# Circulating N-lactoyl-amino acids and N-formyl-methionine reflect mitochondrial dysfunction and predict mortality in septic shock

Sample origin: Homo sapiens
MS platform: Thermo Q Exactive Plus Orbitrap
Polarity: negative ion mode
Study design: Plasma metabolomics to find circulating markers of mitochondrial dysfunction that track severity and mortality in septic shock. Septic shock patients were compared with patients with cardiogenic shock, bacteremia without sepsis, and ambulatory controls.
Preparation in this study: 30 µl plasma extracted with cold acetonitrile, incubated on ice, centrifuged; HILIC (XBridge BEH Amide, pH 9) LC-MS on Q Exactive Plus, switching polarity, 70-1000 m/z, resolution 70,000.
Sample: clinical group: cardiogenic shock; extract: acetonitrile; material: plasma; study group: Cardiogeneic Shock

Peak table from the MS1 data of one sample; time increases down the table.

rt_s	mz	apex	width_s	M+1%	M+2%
380	747.043	7.6e4	5	-	-
381	132.030	5.4e5	7	-	-
381	115.004	3.2e5	8	-	-
381	261.073	2.9e5	5	-	-
381	351.009	2.7e5	6	20	-
381	166.015	2.6e5	5	-	-
381	342.000	2.4e5	4	-	-
381	201.026	2.3e5	7	-	-
381	117.016	2.2e5	8	-	-
381	190.036	2.1e5	5	-	-
381	122.025	1.7e5	11	-	-
381	174.041	1.6e5	4	-	-
381	310.054	1.2e5	4	-	-
381	283.030	1.1e5	7	-	-
381	203.068	1.0e5	8	-	-
381	102.056	9.3e4	7	-	-
381	171.067	6.2e4	7	-	-
382	135.027	2.8e5	8	-	-
382	247.094	1.1e5	6	-	-
382	227.104	7.8e4	6	-	-
382	94.030	6.1e4	21	-	-
382	162.960	5.9e4	9	-	-
382	376.119	5.7e4	7	-	-
382	129.092	5.4e4	21	-	-
383	112.937	5.6e5	6	-	-
383	389.126	1.8e5	11	-	-
383	158.989	9.3e4	21	-	-
383	152.047	5.1e4	13	-	-
384	127.001	6.1e5	10	-	-
384	100.986	6.0e5	10	-	-
384	396.115	1.9e5	5	-	-
384	103.004	7.8e4	22	-	-
384	157.994	4.7e4	20	-	-
384	134.048	4.4e4	19	-	-
384	135.045	3.9e4	18	-	-
384	166.062	3.3e4	17	-	-
384	388.123	3.3e4	6	-	-
386	92.035	7.0e5	13	-	-
386	508.219	1.8e5	9	-	-
386	255.048	1.2e5	10	-	-
